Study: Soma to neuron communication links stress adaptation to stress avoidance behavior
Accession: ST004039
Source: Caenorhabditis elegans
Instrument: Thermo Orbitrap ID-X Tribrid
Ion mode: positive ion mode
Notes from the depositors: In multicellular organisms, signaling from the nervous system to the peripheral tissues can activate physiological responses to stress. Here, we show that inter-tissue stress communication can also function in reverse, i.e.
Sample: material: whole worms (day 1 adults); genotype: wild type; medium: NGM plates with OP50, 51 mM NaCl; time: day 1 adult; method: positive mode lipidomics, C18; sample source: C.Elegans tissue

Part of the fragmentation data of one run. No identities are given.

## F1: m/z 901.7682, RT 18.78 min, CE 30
tall (> 33 %) | 107.872	121.101	304.925	389.997	480.249

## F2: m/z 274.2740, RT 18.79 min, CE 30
tall (> 33 %) | 274.273
medium (8–33 %) | 59.955	86.873	239.128

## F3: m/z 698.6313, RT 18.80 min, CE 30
tall (> 33 %) | 268.263	296.295	680.655
medium (8–33 %) | 250.253	278.284	286.274	314.305	662.644
short (≤ 8 %) | 81.070	90.055	95.085	238.253	251.236	266.283	279.267	282.279	304.285	332.315	384.383	412.414	644.631	681.658

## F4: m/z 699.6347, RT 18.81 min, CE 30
tall (> 33 %) | 268.263	681.658
medium (8–33 %) | 250.253	269.267	278.284	286.274	296.295	297.298	314.305	663.648	680.656
short (≤ 8 %) | 90.055	238.253	251.234	251.258	252.240	279.286	287.277	315.308	645.635	662.644	682.662

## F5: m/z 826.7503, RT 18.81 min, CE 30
tall (> 33 %) | 88.112
medium (8–33 %) | 106.046	184.074	346.148

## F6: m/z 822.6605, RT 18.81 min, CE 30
tall (> 33 %) | 95.085	121.101	133.100	184.073	208.062	220.892	222.024	353.998	437.320	446.437	503.414	593.459	636.119

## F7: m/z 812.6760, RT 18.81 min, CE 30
tall (> 33 %) | 96.825	184.073	197.082	342.139

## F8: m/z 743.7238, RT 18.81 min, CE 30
tall (> 33 %) | 113.094	184.074	224.235	280.251	312.228	322.754	358.400	418.798	421.761	426.977	496.272	507.237	533.069	588.799	595.767	645.489	674.712	680.656	732.144
medium (8–33 %) | 140.844	316.106	704.821

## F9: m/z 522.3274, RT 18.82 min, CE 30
tall (> 33 %) | 88.112
medium (8–33 %) | 77.679	79.978	116.136	131.325	211.539	225.593

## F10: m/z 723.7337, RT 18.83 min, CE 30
tall (> 33 %) | 88.112
medium (8–33 %) | 367.994	459.883

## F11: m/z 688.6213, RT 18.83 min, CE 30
tall (> 33 %) | 688.631
medium (8–33 %) | 89.060	133.086
short (≤ 8 %) | 137.181	286.857

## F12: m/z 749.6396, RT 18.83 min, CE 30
tall (> 33 %) | 88.112
medium (8–33 %) | 191.895	345.128	509.210	680.447

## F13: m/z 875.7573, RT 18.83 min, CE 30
tall (> 33 %) | 184.073
medium (8–33 %) | 185.077	561.488	599.511
short (≤ 8 %) | 95.086	102.130	158.113	184.052	325.815	400.257	586.836	735.618

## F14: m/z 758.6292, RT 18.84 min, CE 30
tall (> 33 %) | 113.060	121.101	184.073	220.016	246.732	280.870	586.674	617.554	756.006

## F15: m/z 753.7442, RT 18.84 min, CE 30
tall (> 33 %) | 88.112
medium (8–33 %) | 297.967	344.359	418.191

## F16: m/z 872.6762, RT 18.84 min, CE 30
tall (> 33 %) | 184.073
short (≤ 8 %) | 95.085	274.822	523.635

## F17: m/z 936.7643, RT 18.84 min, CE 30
tall (> 33 %) | 105.070	107.086	117.070	119.086	121.101	131.086	133.101	145.102	147.117	149.133	159.117	161.134	184.074	201.164	339.289	617.458	623.509
medium (8–33 %) | 171.116	173.131	469.810	599.508	789.464

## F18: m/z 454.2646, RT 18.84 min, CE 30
tall (> 33 %) | 88.112	102.127	104.093	104.102	156.857

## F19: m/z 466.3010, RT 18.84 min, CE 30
tall (> 33 %) | 64.097	74.096	88.112	97.065	138.151	162.832	179.804	254.098

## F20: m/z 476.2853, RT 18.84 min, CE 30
tall (> 33 %) | 88.112
medium (8–33 %) | 59.060	62.998	276.774

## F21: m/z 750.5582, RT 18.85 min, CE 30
tall (> 33 %) | 88.112
short (≤ 8 %) | 128.904	217.217	446.306

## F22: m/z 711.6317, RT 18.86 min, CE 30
tall (> 33 %) | 95.085	411.337	425.353	426.357	592.530
medium (8–33 %) | 108.857	352.146	410.333	412.349	424.355	479.482	591.535

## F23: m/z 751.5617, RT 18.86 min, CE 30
tall (> 33 %) | 88.112
medium (8–33 %) | 89.116
short (≤ 8 %) | 204.155	375.978	383.408	403.372	432.933

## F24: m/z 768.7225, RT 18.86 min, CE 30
tall (> 33 %) | 88.112
short (≤ 8 %) | 168.066

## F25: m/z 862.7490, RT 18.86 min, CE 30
tall (> 33 %) | 91.054	95.085	105.070	121.101	131.086	184.073	257.211	258.217	464.100	503.356

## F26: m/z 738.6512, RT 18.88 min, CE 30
tall (> 33 %) | 171.061	234.021	474.709	547.066

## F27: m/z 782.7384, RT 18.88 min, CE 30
tall (> 33 %) | 102.128
short (≤ 8 %) | 145.098	184.073	267.279

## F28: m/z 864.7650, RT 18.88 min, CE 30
tall (> 33 %) | 227.225	345.965	400.410	561.487	563.402	589.515	665.468

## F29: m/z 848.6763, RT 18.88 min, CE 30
tall (> 33 %) | 91.055	95.085	105.070	107.085	109.101	119.086	121.101	145.101	159.117	184.074	243.195	529.429	535.476
medium (8–33 %) | 117.070	118.843	131.084	133.101	332.200	418.260	824.339

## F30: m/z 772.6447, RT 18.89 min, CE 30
tall (> 33 %) | 95.085	121.101	135.117	184.074	451.376	505.425	515.412	529.426	650.289	695.190
medium (8–33 %) | 148.850

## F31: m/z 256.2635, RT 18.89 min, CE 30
tall (> 33 %) | 256.264
medium (8–33 %) | 51.943	97.951	194.009

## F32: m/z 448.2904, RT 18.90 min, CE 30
tall (> 33 %) | 88.112
medium (8–33 %) | 62.621	142.754	407.602

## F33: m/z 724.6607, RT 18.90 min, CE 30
tall (> 33 %) | 88.112	120.040	426.482	430.476	690.245

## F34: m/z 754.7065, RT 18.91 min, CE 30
tall (> 33 %) | 154.059	170.753	219.290	297.823	501.776

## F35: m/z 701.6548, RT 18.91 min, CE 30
tall (> 33 %) | 81.069	89.060	95.085	123.117	133.085	144.148	397.332	537.962

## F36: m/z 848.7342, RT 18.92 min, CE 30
tall (> 33 %) | 91.054	93.070	95.085	105.070	107.086	109.102	116.133	117.070	119.086	121.101	123.032	131.086	133.101	145.101	173.133	184.073	201.163	335.256	529.422	535.469	589.512	755.308

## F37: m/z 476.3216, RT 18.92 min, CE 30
tall (> 33 %) | 88.112
medium (8–33 %) | 88.860	102.128	272.957

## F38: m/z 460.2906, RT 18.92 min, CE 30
tall (> 33 %) | 88.112	102.128	119.085	135.081	159.066	383.316
medium (8–33 %) | 325.059

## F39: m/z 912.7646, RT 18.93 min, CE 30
tall (> 33 %) | 105.070	107.086	109.101	117.070	119.086	121.102	131.086	133.101	135.117	145.101	149.133	159.117	161.133	184.072	185.134	201.164	279.228	335.256	337.275	445.785	593.455	599.501

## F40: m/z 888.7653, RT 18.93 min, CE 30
tall (> 33 %) | 93.070	95.085	105.070	109.101	117.070	119.086	121.101	123.117	131.086	135.117	157.102	201.164	283.229	287.237	549.489	568.446	569.445	575.500	708.683
medium (8–33 %) | 97.101	107.085	129.879

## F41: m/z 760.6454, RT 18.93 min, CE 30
tall (> 33 %) | 81.070	89.060	95.086	97.101	99.080	109.101	121.101	123.117	133.086	135.117	149.134	184.072	437.364	461.361	463.378	465.391	517.427	599.511	627.543

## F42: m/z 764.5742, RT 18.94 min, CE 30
tall (> 33 %) | 102.127
short (≤ 8 %) | 151.399	225.540	414.893	486.255

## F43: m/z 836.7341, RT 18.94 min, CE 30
tall (> 33 %) | 109.101	135.117	201.243	575.499	586.614	610.490

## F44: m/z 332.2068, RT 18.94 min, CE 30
tall (> 33 %) | 52.679	66.274	80.837	83.375	88.112	113.446	199.931	270.151	273.363

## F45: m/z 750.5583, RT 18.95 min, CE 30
tall (> 33 %) | 88.112
short (≤ 8 %) | 356.645	361.375

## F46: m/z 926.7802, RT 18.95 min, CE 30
tall (> 33 %) | 123.117	149.133	273.322

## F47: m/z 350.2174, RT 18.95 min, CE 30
tall (> 33 %) | 59.977	65.071	172.869	291.950

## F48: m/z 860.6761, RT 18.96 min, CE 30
tall (> 33 %) | 95.086	113.096	121.100	122.947	131.085	135.117	149.133	184.073	201.166	549.490
medium (8–33 %) | 299.259	329.753

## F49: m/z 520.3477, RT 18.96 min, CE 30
tall (> 33 %) | 88.112	102.128
medium (8–33 %) | 64.904	68.030

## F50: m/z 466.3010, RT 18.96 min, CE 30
tall (> 33 %) | 74.096	88.112	233.105	338.772

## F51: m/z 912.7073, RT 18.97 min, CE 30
tall (> 33 %) | 105.070	107.086	109.101	117.070	119.086	121.101	123.116	131.085	133.102	135.117	140.885	145.101	159.117	161.133	173.133	184.073	201.164	335.259	559.870	593.453	599.502
medium (8–33 %) | 118.945

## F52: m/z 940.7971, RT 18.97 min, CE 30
tall (> 33 %) | 334.216	342.944	461.556	581.881

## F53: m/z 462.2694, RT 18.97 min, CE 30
tall (> 33 %) | 88.112	102.128
medium (8–33 %) | 50.617	75.708

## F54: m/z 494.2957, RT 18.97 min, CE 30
tall (> 33 %) | 56.350	88.112	102.127

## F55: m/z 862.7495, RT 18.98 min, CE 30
tall (> 33 %) | 95.085	137.874	159.205	162.133	322.943	468.298	470.543	559.472	624.339

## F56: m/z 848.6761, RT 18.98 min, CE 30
tall (> 33 %) | 91.054	93.070	95.085	109.101	117.070	119.085	121.101	131.086	133.101	135.116	143.086	147.117	163.149	173.131	184.074	201.165	285.221	335.258	529.426	589.507	619.466
medium (8–33 %) | 217.138

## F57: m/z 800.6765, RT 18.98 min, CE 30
tall (> 33 %) | 184.073
medium (8–33 %) | 121.101	527.829	618.980

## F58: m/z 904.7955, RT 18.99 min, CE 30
tall (> 33 %) | 135.116	201.883	293.212	312.910	327.344

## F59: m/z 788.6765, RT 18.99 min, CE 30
tall (> 33 %) | 184.074
medium (8–33 %) | 139.625	142.343	352.930

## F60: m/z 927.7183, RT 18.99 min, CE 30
tall (> 33 %) | 97.101	151.960	297.630	478.461

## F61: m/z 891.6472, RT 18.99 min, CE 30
tall (> 33 %) | 891.655
medium (8–33 %) | 95.086	184.074	267.877	665.463

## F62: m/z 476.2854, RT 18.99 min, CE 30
tall (> 33 %) | 88.112	102.128
medium (8–33 %) | 51.438	56.543

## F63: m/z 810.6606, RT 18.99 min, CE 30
tall (> 33 %) | 131.013	166.878	184.073	221.880	340.324	700.056
